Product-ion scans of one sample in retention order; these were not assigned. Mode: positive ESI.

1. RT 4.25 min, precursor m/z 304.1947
98.972 : 0.245
135.109 : 0.212
137.063 : 0.216
150.091 : 0.261
150.126 : 0.347
152.065 : 0.596
162.978 : 0.212
173.093 : 0.196
194.113 : 0.326
210.092 : 1.000
213.000 : 0.196
217.124 : 0.208
233.152 : 0.229
233.782 : 0.237
243.896 : 0.229
247.098 : 0.204
272.073 : 0.339
287.095 : 0.216

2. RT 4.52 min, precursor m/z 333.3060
161.131 : 0.364
176.012 : 0.336
179.103 : 0.357
189.131 : 0.441
210.095 : 0.399
218.075 : 0.343
230.900 : 0.441
256.164 : 0.587
257.975 : 0.413
263.939 : 0.378
279.948 : 0.378
286.963 : 0.357
290.181 : 0.574
292.144 : 0.371
292.345 : 0.399
301.217 : 0.350
331.152 : 0.602
331.187 : 1.000

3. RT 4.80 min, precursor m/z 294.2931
122.103 : 0.484
160.131 : 1.000
165.126 : 0.594
179.101 : 0.506
194.093 : 0.539
195.926 : 0.594
204.039 : 0.484
214.916 : 0.517
236.085 : 0.528
236.939 : 0.517
240.141 : 0.605
250.120 : 0.473
251.930 : 0.649
270.939 : 0.616
272.717 : 0.649
275.161 : 0.550
287.089 : 0.616
292.192 : 0.879

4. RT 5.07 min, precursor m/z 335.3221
139.072 : 0.166
177.128 : 0.142
181.101 : 0.163
185.008 : 0.154
200.112 : 0.145
220.007 : 0.154
230.157 : 0.139
231.209 : 0.148
255.909 : 0.145
256.131 : 0.682
270.062 : 0.139
271.149 : 0.142
274.152 : 0.145
279.030 : 0.169
292.941 : 0.172
333.150 : 0.148
333.202 : 0.537
333.238 : 1.000

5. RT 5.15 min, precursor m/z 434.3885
147.084 : 0.724
166.087 : 0.697
243.158 : 0.908
300.141 : 0.684
326.860 : 0.921
331.133 : 0.631
335.221 : 0.697
344.130 : 0.763
349.192 : 0.658
355.190 : 0.658
365.152 : 0.658
369.064 : 0.658
369.240 : 0.697
387.721 : 0.750
392.216 : 0.684
417.250 : 0.631
431.251 : 1.000
431.789 : 0.644

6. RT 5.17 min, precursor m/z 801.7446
158.961 : 0.600
225.069 : 0.553
226.945 : 0.706
337.135 : 0.565
369.156 : 0.530
459.243 : 1.000
539.784 : 0.577
572.822 : 0.553
643.246 : 0.694
649.240 : 0.706
659.222 : 0.636
663.843 : 0.577
700.240 : 0.565
702.875 : 0.588
725.075 : 0.659
727.728 : 0.541
744.872 : 0.694
799.447 : 0.800

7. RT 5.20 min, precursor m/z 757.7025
158.964 : 0.725
188.932 : 0.951
221.107 : 0.758
329.166 : 0.790
338.269 : 0.758
423.267 : 0.725
472.120 : 0.806
480.223 : 0.919
499.856 : 1.000
554.023 : 0.774
590.821 : 0.709
644.777 : 0.806
649.417 : 0.855
650.686 : 0.742
654.244 : 0.709
691.823 : 0.790
697.819 : 0.951
709.516 : 0.742

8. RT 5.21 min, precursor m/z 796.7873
228.103 : 0.762
363.193 : 0.699
385.231 : 1.000
439.189 : 0.730
444.883 : 0.778
447.253 : 0.714
471.031 : 0.683
479.229 : 0.635
550.385 : 0.699
584.353 : 0.651
669.412 : 0.810
686.855 : 0.730
693.772 : 0.937
711.776 : 0.762
717.063 : 0.635
719.767 : 0.826
729.705 : 0.683
730.027 : 0.667

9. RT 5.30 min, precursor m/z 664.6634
136.085 : 0.852
200.959 : 0.787
209.117 : 0.803
277.213 : 0.983
288.941 : 0.738
291.147 : 0.902
363.244 : 0.787
366.921 : 0.770
420.772 : 0.738
421.233 : 0.820
463.249 : 0.787
495.264 : 0.721
521.846 : 0.738
566.437 : 1.000
590.805 : 0.721
596.254 : 0.885
647.436 : 0.951
650.725 : 0.803

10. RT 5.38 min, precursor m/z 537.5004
133.077 : 0.398
156.077 : 0.478
173.134 : 0.398
230.920 : 0.416
249.143 : 0.416
287.155 : 0.434
293.167 : 0.407
343.196 : 0.443
367.721 : 0.416
425.241 : 0.434
465.242 : 0.416
479.292 : 0.425
485.512 : 0.531
498.484 : 0.416
504.236 : 0.460
518.202 : 0.407
535.281 : 1.000
535.318 : 0.478

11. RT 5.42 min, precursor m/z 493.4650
193.060 : 0.417
207.101 : 0.441
234.130 : 0.527
288.918 : 1.000
291.126 : 0.409
292.894 : 0.417
304.199 : 0.409
318.241 : 0.449
325.233 : 0.441
348.216 : 0.457
373.275 : 0.409
377.941 : 0.417
381.206 : 0.433
395.163 : 0.433
415.818 : 0.409
425.253 : 0.622
442.198 : 0.543
491.288 : 0.567

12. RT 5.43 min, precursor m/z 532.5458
119.079 : 0.286
165.084 : 0.304
166.095 : 0.304
167.143 : 0.298
229.878 : 0.342
233.186 : 0.292
262.117 : 0.292
277.140 : 0.367
293.142 : 0.335
340.190 : 0.342
403.235 : 0.596
404.234 : 0.304
419.058 : 0.373
438.173 : 0.385
484.884 : 0.292
515.357 : 1.000
516.358 : 0.733
529.277 : 0.572

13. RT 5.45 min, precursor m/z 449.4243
184.944 : 0.830
233.129 : 0.763
263.165 : 0.746
277.120 : 0.814
284.130 : 0.983
306.017 : 0.644
337.165 : 0.746
346.825 : 0.848
355.908 : 1.000
371.173 : 0.746
378.216 : 0.644
389.193 : 0.695
400.227 : 0.746
415.222 : 0.814
418.985 : 0.797
423.101 : 0.763
429.238 : 0.661
447.823 : 0.763

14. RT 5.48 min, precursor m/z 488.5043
117.049 : 0.787
177.113 : 0.506
193.041 : 0.472
245.155 : 0.551
277.219 : 0.517
288.913 : 0.483
297.164 : 0.596
311.096 : 0.652
317.170 : 0.472
337.185 : 0.494
406.185 : 1.000
406.843 : 0.472
431.207 : 0.540
441.734 : 0.506
442.203 : 0.483
471.335 : 0.798
472.366 : 0.663
473.290 : 0.596

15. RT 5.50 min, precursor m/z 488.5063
115.077 : 0.413
171.061 : 0.388
176.028 : 0.372
181.115 : 0.413
215.115 : 0.397
239.082 : 0.397
247.177 : 0.463
296.954 : 0.397
332.871 : 0.405
359.205 : 0.727
371.957 : 0.388
401.169 : 0.554
412.073 : 0.388
419.172 : 0.372
430.872 : 0.413
471.323 : 1.000
472.340 : 0.421
473.337 : 0.380

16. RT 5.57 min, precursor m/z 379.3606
131.069 : 0.115
159.117 : 0.117
173.123 : 0.119
193.032 : 0.191
218.101 : 0.133
223.134 : 0.112
251.906 : 0.142
259.114 : 0.119
271.158 : 0.193
273.182 : 0.173
278.095 : 0.117
320.663 : 0.133
326.735 : 0.124
327.099 : 0.128
348.024 : 0.121
370.191 : 0.130
377.229 : 1.000
377.275 : 0.137

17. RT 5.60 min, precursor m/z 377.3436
147.116 : 0.442
178.094 : 0.461
193.163 : 0.461
195.100 : 0.461
201.100 : 0.442
211.075 : 0.461
211.150 : 0.509
273.180 : 0.567
274.246 : 0.471
278.211 : 0.509
299.147 : 0.471
309.138 : 0.750
323.198 : 0.596
339.197 : 0.490
359.182 : 0.452
375.181 : 0.798
375.213 : 0.952
375.245 : 1.000

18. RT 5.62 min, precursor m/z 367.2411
137.099 : 0.500
202.089 : 0.531
221.096 : 0.510
259.133 : 0.459
265.073 : 0.531
289.936 : 0.449
300.880 : 0.459
317.067 : 0.551
319.112 : 0.551
326.135 : 0.592
345.226 : 0.643
347.159 : 0.480
347.222 : 0.520
365.182 : 0.470
365.225 : 0.837
365.263 : 0.490
365.361 : 0.561
367.244 : 1.000

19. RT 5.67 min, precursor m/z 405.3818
105.064 : 0.305
161.093 : 0.383
175.071 : 0.318
285.147 : 0.364
296.063 : 0.331
305.148 : 0.377
307.160 : 0.312
326.170 : 0.357
340.143 : 0.422
350.873 : 0.325
351.190 : 0.442
366.920 : 0.370
367.128 : 0.506
382.135 : 0.377
395.729 : 0.325
401.131 : 0.364
403.126 : 0.552
403.244 : 1.000

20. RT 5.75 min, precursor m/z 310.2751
62.965 : 0.739
126.101 : 0.695
136.920 : 0.811
149.824 : 0.681
168.920 : 0.710
178.104 : 0.681
209.099 : 0.768
232.926 : 0.724
246.940 : 0.710
263.126 : 0.782
265.160 : 0.681
268.169 : 1.000
274.080 : 0.869
277.144 : 0.710
280.076 : 0.739
281.991 : 0.710
307.151 : 0.739
308.193 : 0.739

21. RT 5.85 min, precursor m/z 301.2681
123.042 : 0.692
127.110 : 0.667
142.076 : 0.603
143.102 : 0.667
151.112 : 0.590
171.029 : 0.628
215.924 : 0.654
234.903 : 0.590
237.108 : 0.603
244.152 : 0.692
253.122 : 0.590
259.087 : 0.667
261.196 : 0.641
268.104 : 0.628
275.997 : 0.705
295.129 : 0.692
299.141 : 1.000
299.163 : 0.641

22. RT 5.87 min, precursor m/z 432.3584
156.137 : 0.417
225.112 : 0.675
226.948 : 1.000
306.849 : 0.475
313.029 : 0.492
331.151 : 0.425
344.135 : 0.475
345.196 : 0.425
356.136 : 0.408
361.227 : 0.425
385.209 : 0.467
387.159 : 0.467
418.259 : 0.417
423.829 : 0.458
429.252 : 0.500
429.304 : 0.417
430.211 : 0.467
430.252 : 0.592

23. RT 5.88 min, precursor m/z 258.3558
97.903 : 0.431
129.049 : 0.422
137.129 : 0.468
141.091 : 0.431
143.994 : 0.514
167.071 : 0.468
175.105 : 0.440
178.987 : 0.450
188.063 : 0.404
190.947 : 0.459
194.248 : 0.532
201.992 : 0.459
218.043 : 0.431
232.928 : 0.422
233.147 : 0.413
240.267 : 0.697
256.266 : 0.798
256.301 : 1.000

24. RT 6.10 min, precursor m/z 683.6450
197.114 : 0.208
241.107 : 0.261
301.132 : 0.208
305.904 : 0.261
321.167 : 0.214
335.125 : 0.401
335.157 : 0.219
336.225 : 0.313
341.224 : 0.250
342.152 : 1.000
364.897 : 0.255
393.254 : 0.240
395.269 : 0.250
404.267 : 0.245
423.049 : 0.255
613.308 : 0.266
614.970 : 0.318
681.387 : 0.302

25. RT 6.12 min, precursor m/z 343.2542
136.919 : 0.088
157.144 : 0.081
166.089 : 0.083
189.006 : 0.069
191.103 : 0.083
195.107 : 0.074
241.088 : 0.070
250.919 : 0.070
257.899 : 0.079
267.923 : 0.079
273.114 : 0.081
295.014 : 0.121
301.139 : 1.000
302.140 : 0.130
303.146 : 0.090
319.069 : 0.074
340.316 : 0.069
341.210 : 0.164

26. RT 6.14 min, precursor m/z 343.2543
99.077 : 0.034
100.075 : 0.033
156.134 : 0.126
196.054 : 0.030
301.141 : 1.000
302.143 : 0.211
341.209 : 0.083
341.265 : 0.042

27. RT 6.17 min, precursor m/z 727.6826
147.992 : 0.417
301.131 : 1.000
343.140 : 0.796
344.147 : 0.650
345.146 : 0.485
352.905 : 0.408
378.098 : 0.427
403.244 : 0.417
405.064 : 0.427
407.230 : 0.437
416.145 : 0.398
419.195 : 0.485
441.819 : 0.582
453.168 : 0.447
453.282 : 0.427
481.199 : 0.417
610.075 : 0.427
706.465 : 0.427

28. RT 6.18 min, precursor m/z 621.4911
302.144 : 0.036
342.148 : 0.085
343.147 : 1.000
344.149 : 0.174
345.142 : 0.137
618.430 : 0.032

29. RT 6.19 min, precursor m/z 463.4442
153.053 : 0.451
157.072 : 0.442
165.088 : 0.442
193.159 : 0.460
195.094 : 0.840
195.124 : 0.451
211.030 : 0.487
221.086 : 0.451
301.139 : 0.478
325.217 : 0.442
361.021 : 1.000
381.126 : 0.646
395.275 : 0.619
418.091 : 0.469
433.293 : 0.655
446.292 : 0.504
460.278 : 0.699
461.272 : 0.761

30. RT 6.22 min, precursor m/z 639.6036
127.923 : 0.449
132.982 : 0.449
156.074 : 0.449
191.107 : 0.541
242.280 : 0.449
301.140 : 1.000
331.223 : 0.458
359.248 : 0.688
362.233 : 0.440
363.110 : 0.587
371.173 : 0.532
381.124 : 0.642
382.122 : 0.697
389.925 : 0.504
502.185 : 0.468
537.252 : 0.523
554.313 : 0.449
625.930 : 0.477

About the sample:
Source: Cyanobacteria
Instrument: maXis
Preparation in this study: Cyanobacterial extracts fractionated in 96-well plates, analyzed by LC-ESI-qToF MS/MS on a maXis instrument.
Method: LC-ESI-qToF MS/MS, maXis
Project: Cyanobacteria
